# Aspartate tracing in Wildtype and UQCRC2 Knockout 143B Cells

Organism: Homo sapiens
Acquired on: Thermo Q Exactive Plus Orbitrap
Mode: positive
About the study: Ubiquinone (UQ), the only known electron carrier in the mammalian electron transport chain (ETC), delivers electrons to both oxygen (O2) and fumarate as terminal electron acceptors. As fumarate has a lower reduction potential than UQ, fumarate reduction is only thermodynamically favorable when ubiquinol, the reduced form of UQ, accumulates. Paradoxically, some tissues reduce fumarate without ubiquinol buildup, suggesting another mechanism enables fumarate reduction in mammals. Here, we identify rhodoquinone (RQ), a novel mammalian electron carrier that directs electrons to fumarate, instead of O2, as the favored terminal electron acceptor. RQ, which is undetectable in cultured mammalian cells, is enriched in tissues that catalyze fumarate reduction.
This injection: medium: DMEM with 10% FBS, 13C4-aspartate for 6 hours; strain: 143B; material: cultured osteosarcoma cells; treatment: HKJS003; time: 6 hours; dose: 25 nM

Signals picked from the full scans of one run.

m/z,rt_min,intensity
224.058,7.10,3.9e4
129.070,7.10,3.8e4
220.117,7.10,3.3e4
82.066,7.13,5.1e4
129.074,7.13,4.1e4
90.055,7.13,3.7e4
405.198,7.13,3.1e4
89.073,7.13,3.1e4
333.168,7.15,1.1e5
162.104,7.15,7.7e4
216.207,7.15,7.5e4
244.043,7.15,6.5e4
371.112,7.15,4.6e4
210.112,7.15,3.4e4
155.070,7.15,3.4e4
279.101,7.18,1.0e5
295.226,7.18,4.5e4
134.060,7.18,4.1e4
335.278,7.18,3.9e4
151.112,7.18,3.7e4
284.961,7.18,3.7e4
126.128,7.18,3.5e4
274.216,7.18,3.4e4
220.925,7.18,3.2e4
352.305,7.20,3.9e4
179.106,7.20,3.0e4
139.086,7.20,2.7e4
103.039,7.22,4.2e4
308.279,7.22,3.7e4
184.133,7.22,3.3e4
284.135,7.22,3.1e4
163.123,7.22,3.1e4
226.107,7.22,3.1e4
385.128,7.25,1.2e5
227.127,7.25,4.2e4
236.164,7.25,3.3e4
110.097,7.25,2.9e4
147.168,7.27,1.3e5
158.986,7.27,1.2e5
124.041,7.27,8.9e4
212.081,7.27,7.0e4
274.057,7.27,5.2e4
203.006,7.27,4.0e4
206.139,7.27,3.8e4
339.263,7.27,3.7e4
158.190,7.27,3.3e4
758.219,7.27,2.9e4
174.149,7.27,2.9e4
213.123,7.30,1.3e5
197.089,7.30,7.4e4
141.051,7.30,3.8e4
127.075,7.30,2.8e4
402.143,7.32,1.5e5
248.124,7.32,1.1e5
274.187,7.32,7.7e4
144.927,7.32,6.4e4
134.081,7.32,6.2e4
157.133,7.32,6.2e4
249.108,7.32,4.6e4
201.123,7.32,4.5e4
135.117,7.32,2.7e4
281.247,7.32,2.7e4
103.087,7.32,2.4e4
115.964,7.34,2.4e5
212.033,7.34,5.7e4
212.108,7.34,5.6e4
213.112,7.34,4.6e4
127.123,7.34,3.9e4
235.092,7.34,3.9e4
210.196,7.34,3.8e4
611.183,7.34,3.6e4
127.112,7.34,3.2e4
206.190,7.34,2.8e4
244.129,7.37,1.7e5
116.962,7.37,6.5e4
144.065,7.37,5.1e4
145.985,7.37,4.7e4
236.150,7.37,4.5e4
89.073,7.37,3.4e4
332.185,7.37,3.1e4
188.035,7.39,1.6e5
247.128,7.39,1.1e5
324.216,7.39,7.5e4
215.127,7.39,3.6e4
105.074,7.39,2.9e4
141.983,7.42,5.4e4
220.117,7.42,3.7e4
246.181,7.42,3.6e4
177.051,7.42,3.3e4
684.201,7.42,3.2e4
113.115,7.42,3.2e4
111.081,7.42,2.6e4
157.988,7.44,1.1e5
88.079,7.44,7.2e4
159.157,7.44,5.1e4
244.066,7.44,4.1e4
280.096,7.44,3.5e4
405.199,7.44,3.3e4
203.052,7.47,1.4e5
117.960,7.47,1.1e5
165.051,7.47,5.9e4
124.024,7.47,5.3e4
121.101,7.47,3.3e4
265.216,7.47,2.6e4
139.988,7.49,1.3e5
344.090,7.49,1.0e5
279.118,7.49,5.7e4
177.001,7.49,5.6e4
384.149,7.49,4.8e4
414.127,7.49,3.6e4
147.022,7.49,3.6e4
198.983,7.49,3.2e4
212.111,7.49,3.1e4
225.131,7.49,2.8e4
126.066,7.49,2.8e4
143.019,7.49,2.4e4
183.185,7.52,2.6e5
133.076,7.52,1.6e5
229.169,7.52,1.5e5
203.102,7.52,1.2e5
156.157,7.52,1.2e5
101.108,7.52,7.5e4
143.118,7.52,5.5e4
393.297,7.52,5.1e4
155.019,7.52,4.2e4
127.123,7.52,4.2e4
222.097,7.52,3.7e4
122.096,7.52,3.6e4
617.218,7.52,3.5e4
141.102,7.52,3.5e4
141.138,7.52,3.5e4
125.038,7.54,1.2e5
138.055,7.54,6.2e4
171.141,7.54,5.0e4
166.975,7.54,3.7e4
216.123,7.54,3.6e4
143.081,7.54,3.2e4
163.123,7.54,2.5e4
406.131,7.56,2.1e5
204.086,7.56,9.1e4
173.021,7.56,6.9e4
291.021,7.56,6.8e4
202.191,7.56,5.2e4
168.077,7.56,4.8e4
429.207,7.56,4.6e4
186.076,7.56,4.6e4
161.132,7.56,4.0e4
134.117,7.56,4.0e4
148.076,7.56,3.8e4
227.154,7.56,3.3e4
269.039,7.59,1.6e5
422.105,7.59,7.9e4
488.176,7.59,4.5e4
97.040,7.59,3.6e4
82.014,7.61,2.2e5
300.165,7.61,5.9e4
322.106,7.61,4.8e4
195.138,7.61,4.4e4
758.219,7.61,3.7e4
82.066,7.61,3.3e4
213.184,7.61,2.6e4
164.067,7.64,8.2e4
289.048,7.64,8.0e4
98.097,7.64,6.2e4
131.070,7.64,5.7e4
137.071,7.64,4.0e4
304.175,7.64,3.7e4
141.051,7.64,3.6e4
708.510,7.64,2.9e4
128.953,7.66,1.3e5
218.186,7.66,1.3e5
293.063,7.66,7.2e4
158.117,7.66,5.0e4
234.185,7.66,4.3e4
137.060,7.66,4.2e4
230.106,7.66,3.6e4
309.041,7.66,3.4e4
111.081,7.66,2.9e4
260.171,7.69,1.2e5
275.090,7.69,1.0e5
203.006,7.69,4.3e4
339.263,7.69,3.6e4
181.059,7.69,3.1e4
264.107,7.69,2.8e4
246.082,7.71,7.4e4
158.081,7.71,5.0e4
122.006,7.71,4.4e4
185.128,7.71,4.4e4
84.012,7.71,4.2e4
194.102,7.71,4.1e4
255.231,7.71,3.5e4
195.101,7.71,3.0e4
90.055,7.73,7.2e4
168.123,7.73,4.9e4
126.055,7.73,4.5e4
284.294,7.73,3.9e4
164.128,7.73,3.8e4
217.107,7.73,3.7e4
127.075,7.73,3.0e4
196.073,7.76,1.0e5
257.124,7.76,7.6e4
174.956,7.76,7.0e4
251.070,7.76,6.2e4
176.092,7.76,4.5e4
284.134,7.76,3.6e4
251.185,7.76,3.0e4
114.055,7.78,1.2e5
247.140,7.78,1.1e5
141.006,7.78,6.9e4
297.117,7.78,4.4e4
158.190,7.78,3.4e4
227.127,7.78,3.3e4
212.105,7.81,1.7e5
161.092,7.81,8.4e4
282.118,7.81,7.7e4
212.081,7.81,7.6e4
191.102,7.81,5.5e4
401.213,7.81,4.7e4
199.170,7.81,4.5e4
257.152,7.81,3.9e4
143.003,7.81,3.6e4
200.128,7.81,3.1e4
231.097,7.81,3.1e4
225.138,7.81,2.7e4
349.117,7.83,2.4e5
157.097,7.83,1.3e5
88.112,7.83,6.4e4
332.146,7.83,5.3e4
73.029,7.83,4.6e4
242.175,7.83,4.4e4
173.081,7.83,3.9e4
199.096,7.83,3.8e4
316.056,7.85,9.2e4
156.050,7.85,5.7e4
151.086,7.85,4.5e4
161.110,7.88,5.5e4
74.099,7.93,1.1e5
258.185,7.95,2.2e5
274.092,7.95,1.8e5
748.281,7.95,9.2e4
166.062,7.97,2.2e5
221.018,7.97,2.2e5
318.076,7.97,1.5e5
270.094,8.00,1.7e5
196.126,8.00,1.7e5
71.073,8.00,1.6e5
553.168,8.02,1.8e5
433.087,8.02,1.5e5
389.179,8.05,2.5e5
501.053,8.05,2.3e5
164.029,8.05,2.1e5
573.158,8.05,1.5e5
178.035,8.05,1.5e5
385.153,8.07,2.6e5
446.053,8.07,2.5e5
446.158,8.07,2.4e5
340.047,8.07,1.8e5
130.123,8.07,1.3e5
161.096,8.07,8.5e4
213.094,8.09,1.9e5
211.961,8.09,1.7e5
179.040,8.09,1.4e5
448.049,8.09,1.4e5
175.131,8.09,1.4e5
258.144,8.12,2.5e5
715.062,8.12,2.4e5
444.056,8.12,2.0e5
338.050,8.12,1.8e5
373.321,8.12,1.6e5
717.058,8.12,1.5e5
133.101,8.12,1.1e5
177.043,8.14,1.1e5
172.112,8.14,1.1e5
503.050,8.14,1.1e5
98.060,8.14,9.0e4
146.980,8.14,8.9e4
166.122,8.14,7.4e4
284.079,8.17,1.9e5
335.094,8.17,1.8e5
711.068,8.17,1.7e5
203.052,8.17,1.5e5
73.790,8.17,1.4e5
116.071,8.17,1.2e5
291.118,8.17,1.2e5
164.092,8.17,1.2e5
168.069,8.17,6.4e4
251.200,8.19,1.3e5
114.055,8.19,1.3e5
198.097,8.19,1.1e5
190.107,8.19,9.4e4
163.075,8.19,6.4e4
88.112,8.19,6.1e4
73.790,8.21,1.9e5
139.075,8.21,6.5e4
126.091,8.21,5.9e4
136.062,8.24,2.4e5
524.057,8.24,2.2e5
212.084,8.24,2.1e5
428.036,8.24,1.7e5
132.084,8.24,1.7e5
149.059,8.24,1.1e5
192.039,8.24,8.9e4
186.106,8.24,8.5e4
184.169,8.24,8.4e4
370.052,8.24,5.6e4
202.180,8.26,1.1e5
180.067,8.26,9.3e4
157.074,8.26,9.1e4
559.157,8.26,8.6e4
383.217,8.26,8.3e4
215.094,8.29,1.1e5
156.102,8.29,8.0e4
112.039,8.31,1.9e5
84.049,8.31,1.6e5
687.100,8.31,1.1e5
331.111,8.31,7.0e4
147.063,8.33,2.5e5
225.053,8.33,2.4e5
272.171,8.33,1.7e5
138.091,8.33,7.7e4
105.045,8.33,7.2e4
252.048,8.33,6.1e4
130.001,8.36,2.7e5
147.017,8.36,2.5e5
461.183,8.36,2.4e5
371.046,8.36,1.7e5
172.169,8.36,1.6e5
337.096,8.36,1.5e5
351.060,8.36,1.5e5
150.084,8.36,1.3e5
358.064,8.36,1.2e5
271.143,8.36,1.2e5
107.061,8.36,1.2e5
136.112,8.36,1.1e5
86.051,8.36,1.1e5
81.070,8.36,9.4e4
153.091,8.36,7.8e4
146.092,8.38,2.6e5
215.158,8.38,1.2e5
610.183,8.38,7.5e4
244.165,8.40,2.1e5
169.986,8.40,1.5e5
193.122,8.40,1.2e5
159.100,8.40,1.0e5
317.103,8.40,1.0e5
116.062,8.40,9.6e4
109.101,8.40,9.2e4
278.124,8.40,6.7e4
85.042,8.43,2.5e5
294.060,8.43,2.3e5
210.072,8.43,1.9e5
440.129,8.43,1.8e5
93.045,8.43,1.6e5
166.086,8.43,1.5e5
283.175,8.43,1.3e5
244.022,8.43,1.1e5
314.268,8.43,1.0e5
241.154,8.43,8.6e4
246.181,8.43,7.4e4
147.136,8.45,2.4e5
147.055,8.45,2.3e5
95.013,8.45,2.1e5
156.990,8.45,1.4e5
152.070,8.45,1.1e5
87.092,8.45,1.0e5
97.065,8.45,9.8e4
85.052,8.45,8.3e4
419.074,8.45,8.1e4
144.065,8.45,7.7e4
130.066,8.48,2.1e5
111.055,8.48,1.2e5
92.017,8.48,9.7e4
172.079,8.48,9.5e4
85.052,8.48,9.0e4
130.028,8.48,8.9e4
272.185,8.48,7.6e4
251.069,8.50,1.7e5
205.086,8.50,1.4e5
398.032,8.50,1.1e5
647.133,8.50,9.9e4
276.155,8.50,6.0e4
522.119,8.52,2.1e5
773.074,8.52,1.6e5
149.059,8.52,1.2e5
133.101,8.52,1.1e5
184.169,8.52,1.0e5
86.006,8.52,5.8e4
223.117,8.55,1.7e5
683.134,8.55,1.5e5
280.162,8.55,1.4e5
172.116,8.55,1.3e5
125.071,8.55,1.1e5
188.129,8.55,8.7e4
103.956,8.55,8.2e4
212.053,8.55,6.5e4
134.118,8.55,5.9e4
428.274,8.55,5.6e4
108.012,8.57,2.0e5
251.036,8.57,1.3e5
237.163,8.57,1.1e5
